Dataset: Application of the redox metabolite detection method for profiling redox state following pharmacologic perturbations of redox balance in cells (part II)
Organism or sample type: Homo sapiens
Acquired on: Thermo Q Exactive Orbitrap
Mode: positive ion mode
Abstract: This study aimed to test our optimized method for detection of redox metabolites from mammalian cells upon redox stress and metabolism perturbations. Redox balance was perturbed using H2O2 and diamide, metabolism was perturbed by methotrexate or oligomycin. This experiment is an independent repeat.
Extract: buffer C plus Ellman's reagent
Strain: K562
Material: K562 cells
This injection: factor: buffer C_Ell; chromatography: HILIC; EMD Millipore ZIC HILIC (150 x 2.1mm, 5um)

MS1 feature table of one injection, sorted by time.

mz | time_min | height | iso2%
761.140 | 10.12 | 7.2e5 | -
194.032 | 10.12 | 6.7e5 | -
606.144 | 10.12 | 6.1e5 | -
90.055 | 10.12 | 5.9e5 | -
845.148 | 10.12 | 5.9e5 | -
343.112 | 10.12 | 5.7e5 | -
325.101 | 10.12 | 4.4e5 | -
195.016 | 10.12 | 4.4e5 | -
348.069 | 10.12 | 3.9e5 | -
290.020 | 10.12 | 3.7e5 | -
257.041 | 10.12 | 3.2e5 | -
377.097 | 10.12 | 3.0e5 | -
228.232 | 10.12 | 2.0e5 | -
850.105 | 10.12 | 1.9e5 | -
946.148 | 10.12 | 1.9e5 | -
136.048 | 10.12 | 1.9e5 | -
122.995 | 10.12 | 1.8e5 | -
275.038 | 10.12 | 1.6e5 | -
250.999 | 10.12 | 1.5e5 | -
325.142 | 10.12 | 1.2e5 | -
325.042 | 10.15 | 7.8e5 | -
616.043 | 10.15 | 5.0e5 | -
656.096 | 10.15 | 4.8e5 | -
205.082 | 10.15 | 4.6e5 | -
168.065 | 10.15 | 3.8e5 | -
296.063 | 10.15 | 3.4e5 | -
184.057 | 10.15 | 2.8e5 | -
300.083 | 10.15 | 2.5e5 | -
405.067 | 10.15 | 2.5e5 | -
456.148 | 10.15 | 2.4e5 | -
757.087 | 10.15 | 2.4e5 | -
536.079 | 10.15 | 2.3e5 | -
367.077 | 10.15 | 2.1e5 | -
184.048 | 10.15 | 2.1e5 | -
212.124 | 10.15 | 2.1e5 | -
315.058 | 10.15 | 1.5e5 | -
483.044 | 10.15 | 1.4e5 | -
291.016 | 10.15 | 1.4e5 | -
184.042 | 10.15 | 1.3e5 | -
112.050 | 10.15 | 1.3e5 | -
359.095 | 10.15 | 1.2e5 | -
405.008 | 10.19 | 7.6e5 | -
422.035 | 10.19 | 5.4e5 | -
144.065 | 10.19 | 5.3e5 | -
625.113 | 10.19 | 2.8e5 | -
428.178 | 10.19 | 2.8e5 | -
258.109 | 10.19 | 2.7e5 | -
433.330 | 10.19 | 1.7e5 | -
183.734 | 10.19 | 1.3e5 | -
175.082 | 10.19 | 1.1e5 | -
104.135 | 10.19 | 9.3e4 | -
184.346 | 10.19 | 7.8e4 | -
615.153 | 10.22 | 5.6e5 | -
324.058 | 10.22 | 4.3e5 | -
166.071 | 10.22 | 4.3e5 | -
239.031 | 10.22 | 4.3e5 | -
420.331 | 10.22 | 3.6e5 | -
144.982 | 10.22 | 3.5e5 | -
841.104 | 10.22 | 3.5e5 | -
126.055 | 10.22 | 1.9e5 | -
294.053 | 10.22 | 1.6e5 | -
132.121 | 10.22 | 1.4e5 | -
237.996 | 10.22 | 1.1e5 | -
184.104 | 10.22 | 8.8e4 | -
158.045 | 10.22 | 7.5e4 | -
178.071 | 10.22 | 7.0e4 | -
360.149 | 10.26 | 3.3e5 | -
171.005 | 10.26 | 2.1e5 | -
262.038 | 10.26 | 1.8e5 | -
404.022 | 10.26 | 1.6e5 | -
791.152 | 10.26 | 1.5e5 | -
950.818 | 10.26 | 1.4e5 | -
208.169 | 10.26 | 1.2e5 | -
176.066 | 10.26 | 1.1e5 | -
90.091 | 10.26 | 9.6e4 | -
863.085 | 10.26 | 9.5e4 | -
125.090 | 10.26 | 9.4e4 | -
646.037 | 10.26 | 8.9e4 | -
340.027 | 10.26 | 8.5e4 | -
172.170 | 10.26 | 6.8e4 | -
260.052 | 10.30 | 3.8e5 | -
104.110 | 10.30 | 2.7e5 | -
417.090 | 10.30 | 2.3e5 | -
105.104 | 10.30 | 1.7e5 | -
139.050 | 10.30 | 1.1e5 | -
106.111 | 10.30 | 1.1e5 | -
158.096 | 10.30 | 9.1e4 | -
125.071 | 10.30 | 9.0e4 | -
297.034 | 10.30 | 7.4e4 | -
125.036 | 10.30 | 5.9e4 | -
868.136 | 10.33 | 3.1e5 | -
191.066 | 10.33 | 2.9e5 | -
400.147 | 10.33 | 2.6e5 | -
652.052 | 10.33 | 2.4e5 | -
637.110 | 10.33 | 1.2e5 | -
268.110 | 10.33 | 7.7e4 | -
355.068 | 10.33 | 6.8e4 | -
255.064 | 10.37 | 4.2e5 | -
365.104 | 10.37 | 2.2e5 | -
450.018 | 10.37 | 1.7e5 | -
266.108 | 10.37 | 1.3e5 | -
261.155 | 10.37 | 9.7e4 | -
262.150 | 10.37 | 9.2e4 | -
528.053 | 10.37 | 7.5e4 | -
464.373 | 10.37 | 7.4e4 | -
318.129 | 10.37 | 7.4e4 | -
207.058 | 10.37 | 7.3e4 | -
349.135 | 10.37 | 7.1e4 | -
439.072 | 10.37 | 4.8e4 | -
204.134 | 10.41 | 1.3e5 | -
72.081 | 10.41 | 1.2e5 | -
347.166 | 10.41 | 1.1e5 | -
664.115 | 10.41 | 8.3e4 | -
228.037 | 10.41 | 7.1e4 | -
442.185 | 10.41 | 6.9e4 | -
258.662 | 10.41 | 6.8e4 | -
89.107 | 10.41 | 6.5e4 | -
625.737 | 10.41 | 6.4e4 | -
154.086 | 10.41 | 5.7e4 | -
137.046 | 10.41 | 5.7e4 | -
263.106 | 10.41 | 4.8e4 | -
118.079 | 10.41 | 4.8e4 | -
241.031 | 10.44 | 7.0e5 | -
232.140 | 10.44 | 5.0e5 | -
158.165 | 10.44 | 4.9e5 | -
165.088 | 10.44 | 3.5e5 | -
235.092 | 10.44 | 3.3e5 | -
112.112 | 10.44 | 2.9e5 | -
349.054 | 10.44 | 2.6e5 | -
231.026 | 10.44 | 2.0e5 | -
255.008 | 10.44 | 1.8e5 | -
263.012 | 10.44 | 1.3e5 | -
730.235 | 10.44 | 1.3e5 | -
156.987 | 10.44 | 9.9e4 | -
297.084 | 10.44 | 9.5e4 | -
283.121 | 10.44 | 8.8e4 | -
147.162 | 10.44 | 8.6e4 | -
250.050 | 10.44 | 7.3e4 | -
448.363 | 10.44 | 7.1e4 | -
400.243 | 10.44 | 6.6e4 | -
222.029 | 10.44 | 6.1e4 | -
399.346 | 10.44 | 5.5e4 | -
383.217 | 10.44 | 4.9e4 | -
399.249 | 10.44 | 4.7e4 | -
234.076 | 10.48 | 3.5e5 | -
187.071 | 10.48 | 2.6e5 | -
268.102 | 10.48 | 2.4e5 | -
492.008 | 10.48 | 1.6e5 | -
293.084 | 10.48 | 1.5e5 | -
318.176 | 10.48 | 1.5e5 | -
175.119 | 10.48 | 1.5e5 | -
174.998 | 10.48 | 1.3e5 | -
164.008 | 10.48 | 1.2e5 | -
318.201 | 10.48 | 1.1e5 | -
464.043 | 10.48 | 1.1e5 | -
261.119 | 10.48 | 1.0e5 | -
236.998 | 10.48 | 9.5e4 | -
233.042 | 10.48 | 8.0e4 | -
189.134 | 10.48 | 7.7e4 | -
133.080 | 10.48 | 7.0e4 | -
74.060 | 10.48 | 6.5e4 | -
82.014 | 10.48 | 6.4e4 | -
157.073 | 10.48 | 6.3e4 | -
142.086 | 10.48 | 5.5e4 | -
142.026 | 10.51 | 2.4e5 | -
276.155 | 10.51 | 2.2e5 | -
233.026 | 10.51 | 1.8e5 | -
241.048 | 10.51 | 1.7e5 | -
298.079 | 10.51 | 1.5e5 | -
274.989 | 10.51 | 1.4e5 | -
267.118 | 10.51 | 1.3e5 | -
436.073 | 10.51 | 1.2e5 | -
195.101 | 10.51 | 9.9e4 | -
287.052 | 10.51 | 9.5e4 | -
146.044 | 10.51 | 6.5e4 | -
129.066 | 10.51 | 5.1e4 | -
253.008 | 10.55 | 6.2e5 | -
226.180 | 10.55 | 2.1e5 | -
213.015 | 10.55 | 2.1e5 | -
340.267 | 10.55 | 1.6e5 | -
146.980 | 10.55 | 1.5e5 | -
304.031 | 10.55 | 1.3e5 | -
253.102 | 10.55 | 9.9e4 | -
285.200 | 10.55 | 8.3e4 | -
100.112 | 10.55 | 7.7e4 | -
206.066 | 10.55 | 5.6e4 | -
278.202 | 10.55 | 4.8e4 | -
338.076 | 10.59 | 3.9e5 | -
97.028 | 10.59 | 2.6e5 | -
276.084 | 10.59 | 2.3e5 | -
102.128 | 10.59 | 2.1e5 | -
261.107 | 10.59 | 1.8e5 | -
243.097 | 10.59 | 1.7e5 | -
139.098 | 10.59 | 8.2e4 | -
248.052 | 10.59 | 7.0e4 | -
254.086 | 10.59 | 7.0e4 | -
238.180 | 10.59 | 5.1e4 | -
221.076 | 10.62 | 4.7e5 | -
190.107 | 10.62 | 3.9e5 | -
176.961 | 10.62 | 2.9e5 | -
144.065 | 10.62 | 2.5e5 | -
262.906 | 10.62 | 2.0e5 | -
240.924 | 10.62 | 1.9e5 | -
203.006 | 10.62 | 1.3e5 | -
332.884 | 10.62 | 1.1e5 | -
177.957 | 10.62 | 8.9e4 | -
360.883 | 10.62 | 8.6e4 | -
237.107 | 10.62 | 8.4e4 | -
338.901 | 10.62 | 8.1e4 | -
550.820 | 10.62 | 8.0e4 | -
131.162 | 10.62 | 7.4e4 | -
538.162 | 10.62 | 6.3e4 | -
163.075 | 10.62 | 5.6e4 | -
258.073 | 10.62 | 5.5e4 | -
194.065 | 10.62 | 5.3e4 | -
416.860 | 10.66 | 9.5e5 | -
438.841 | 10.66 | 9.4e5 | -
136.062 | 10.66 | 7.5e5 | -
338.341 | 10.66 | 6.0e5 | -
142.948 | 10.66 | 5.4e5 | -
138.055 | 10.66 | 4.3e5 | -
475.094 | 10.66 | 4.1e5 | -
460.823 | 10.66 | 3.7e5 | -
336.893 | 10.66 | 3.5e5 | -
218.124 | 10.66 | 3.0e5 | -
209.059 | 10.66 | 2.7e5 | -
306.094 | 10.66 | 2.3e5 | -
212.032 | 10.66 | 2.2e5 | -
256.927 | 10.66 | 1.8e5 | -
168.065 | 10.66 | 1.6e5 | -
452.843 | 10.66 | 1.6e5 | -
145.049 | 10.66 | 1.4e5 | -
288.083 | 10.66 | 1.3e5 | -
433.886 | 10.66 | 1.2e5 | -
218.984 | 10.66 | 1.1e5 | -
658.740 | 10.66 | 1.1e5 | -
244.190 | 10.66 | 1.0e5 | -
293.097 | 10.66 | 9.4e4 | -
373.911 | 10.66 | 8.8e4 | -
482.805 | 10.66 | 8.4e4 | -
305.000 | 10.66 | 8.1e4 | -
290.123 | 10.66 | 7.5e4 | -
187.079 | 10.66 | 7.4e4 | -
357.933 | 10.66 | 6.9e4 | -
148.080 | 10.66 | 6.1e4 | -
415.884 | 10.66 | 5.9e4 | -
193.133 | 10.66 | 5.7e4 | -
372.065 | 10.66 | 5.5e4 | -
166.107 | 10.66 | 5.4e4 | -
280.103 | 10.66 | 5.4e4 | -
638.926 | 10.70 | 2.4e5 | -
500.023 | 10.70 | 1.7e5 | -
212.084 | 10.70 | 1.4e5 | -
223.084 | 10.70 | 1.0e5 | -
528.838 | 10.70 | 9.9e4 | -
207.005 | 10.70 | 9.0e4 | -
204.050 | 10.70 | 8.8e4 | -
365.014 | 10.70 | 8.7e4 | -
156.029 | 10.70 | 8.6e4 | -
278.063 | 10.70 | 7.3e4 | -
320.020 | 10.70 | 7.0e4 | -
114.055 | 10.70 | 6.4e4 | -
112.039 | 10.70 | 6.4e4 | -
251.185 | 10.70 | 5.2e4 | -
430.861 | 10.73 | 4.9e5 | -
184.065 | 10.73 | 4.8e5 | -
414.883 | 10.73 | 4.5e5 | -
357.055 | 10.73 | 4.2e5 | -
134.027 | 10.73 | 2.5e5 | -
174.039 | 10.73 | 2.4e5 | -
278.994 | 10.73 | 2.3e5 | -
436.865 | 10.73 | 2.2e5 | -
482.996 | 10.73 | 2.0e5 | -
267.038 | 10.73 | 1.8e5 | -
196.961 | 10.73 | 1.7e5 | -
660.909 | 10.73 | 1.7e5 | -
376.970 | 10.73 | 1.5e5 | -
358.875 | 10.73 | 1.3e5 | -
244.092 | 10.73 | 1.1e5 | -
483.103 | 10.73 | 7.5e4 | -
261.030 | 10.73 | 7.4e4 | -
239.069 | 10.73 | 7.2e4 | -
219.097 | 10.73 | 7.0e4 | -
504.964 | 10.73 | 6.8e4 | -
217.082 | 10.73 | 6.2e4 | -
282.221 | 10.73 | 6.0e4 | -
434.109 | 10.73 | 6.0e4 | -
378.966 | 10.73 | 5.8e4 | -
184.049 | 10.77 | 7.7e5 | -
262.103 | 10.77 | 4.3e5 | -
109.028 | 10.77 | 3.1e5 | -
192.050 | 10.77 | 2.8e5 | -
271.041 | 10.77 | 1.6e5 | -
233.113 | 10.77 | 1.3e5 | -
260.052 | 10.77 | 1.3e5 | -
224.072 | 10.77 | 1.3e5 | -
667.121 | 10.77 | 1.2e5 | -
241.154 | 10.77 | 1.2e5 | -
223.065 | 10.77 | 1.2e5 | -
414.970 | 10.77 | 1.0e5 | -
138.102 | 10.77 | 1.0e5 | -
88.021 | 10.77 | 9.8e4 | -
402.977 | 10.77 | 9.8e4 | -
231.061 | 10.77 | 9.3e4 | -
474.948 | 10.77 | 9.1e4 | -
240.026 | 10.77 | 8.9e4 | -
252.997 | 10.77 | 8.4e4 | -
400.900 | 10.77 | 8.3e4 | -
304.247 | 10.77 | 8.2e4 | -
182.081 | 10.77 | 8.0e4 | -
208.045 | 10.77 | 8.0e4 | -
300.201 | 10.77 | 5.0e4 | -
184.082 | 10.80 | 4.5e5 | -
171.005 | 10.80 | 3.5e5 | -
389.131 | 10.80 | 3.4e5 | -
170.057 | 10.80 | 2.8e5 | -
225.015 | 10.80 | 2.0e5 | -
192.987 | 10.80 | 1.9e5 | -
163.060 | 10.80 | 1.8e5 | -
127.039 | 10.80 | 1.8e5 | -
210.061 | 10.80 | 1.6e5 | -
233.026 | 10.80 | 1.5e5 | -
226.055 | 10.80 | 1.5e5 | -
854.120 | 10.80 | 1.4e5 | -
184.007 | 10.80 | 1.3e5 | -
295.149 | 10.80 | 1.3e5 | -
112.050 | 10.80 | 1.2e5 | -
86.060 | 10.80 | 1.2e5 | -
512.948 | 10.80 | 1.2e5 | -
81.033 | 10.80 | 1.1e5 | -
368.063 | 10.80 | 1.1e5 | -
610.182 | 10.80 | 9.7e4 | -
346.040 | 10.80 | 9.6e4 | -
260.196 | 10.80 | 9.0e4 | -
414.005 | 10.80 | 7.8e4 | -
155.106 | 10.80 | 7.5e4 | -
120.966 | 10.80 | 7.1e4 | -
74.060 | 10.80 | 7.0e4 | -
230.026 | 10.80 | 6.7e4 | -
447.067 | 10.84 | 8.5e5 | -
261.036 | 10.84 | 6.4e5 | -
324.058 | 10.84 | 5.5e5 | -
120.065 | 10.84 | 4.7e5 | -
313.029 | 10.84 | 4.0e5 | -
231.011 | 10.84 | 3.9e5 | -
277.055 | 10.84 | 3.0e5 | -
247.047 | 10.84 | 2.8e5 | -
133.061 | 10.84 | 2.5e5 | -
299.036 | 10.84 | 2.4e5 | -
226.128 | 10.84 | 1.8e5 | -
419.105 | 10.84 | 1.4e5 | -
190.034 | 10.84 | 1.3e5 | -
294.081 | 10.84 | 1.2e5 | -
106.050 | 10.84 | 1.1e5 | -
156.042 | 10.84 | 1.1e5 | -
212.103 | 10.84 | 1.0e5 | -
150.055 | 10.84 | 9.6e4 | -
232.042 | 10.84 | 9.4e4 | -
746.096 | 10.84 | 8.9e4 | -
337.030 | 10.84 | 8.6e4 | -
308.090 | 10.84 | 7.9e4 | -
316.994 | 10.84 | 7.8e4 | -
248.031 | 10.84 | 7.4e4 | -
414.059 | 10.84 | 7.4e4 | -
160.042 | 10.84 | 7.2e4 | -
169.133 | 10.84 | 6.9e4 | -
214.047 | 10.84 | 6.8e4 | -
158.081 | 10.84 | 5.4e4 | -
725.924 | 10.88 | 8.5e5 | 18
230.042 | 10.88 | 7.1e5 | -
132.065 | 10.88 | 3.5e5 | -
741.902 | 10.88 | 2.7e5 | -
219.005 | 10.88 | 2.4e5 | -
322.112 | 10.88 | 2.3e5 | -
194.117 | 10.88 | 2.1e5 | -
318.081 | 10.88 | 1.9e5 | -
747.905 | 10.88 | 1.8e5 | -
339.344 | 10.88 | 1.7e5 | -
212.105 | 10.88 | 1.6e5 | -
730.069 | 10.88 | 1.6e5 | -
237.015 | 10.88 | 1.5e5 | -
298.096 | 10.88 | 1.4e5 | -
260.043 | 10.88 | 1.4e5 | -
119.085 | 10.88 | 1.3e5 | -
132.102 | 10.88 | 1.2e5 | -
304.161 | 10.88 | 1.1e5 | -
79.021 | 10.88 | 8.7e4 | -
100.076 | 10.88 | 7.2e4 | -
205.154 | 10.88 | 7.1e4 | -
374.155 | 10.88 | 6.9e4 | -
358.020 | 10.88 | 5.0e4 | -
309.045 | 10.91 | 8.3e5 | -
205.081 | 10.91 | 7.6e5 | -
710.034 | 10.91 | 6.0e5 | -
346.124 | 10.91 | 1.5e5 | -
332.073 | 10.91 | 1.5e5 | -
276.155 | 10.91 | 1.3e5 | -
213.094 | 10.91 | 1.2e5 | -
328.010 | 10.91 | 1.0e5 | -
187.071 | 10.91 | 1.0e5 | -
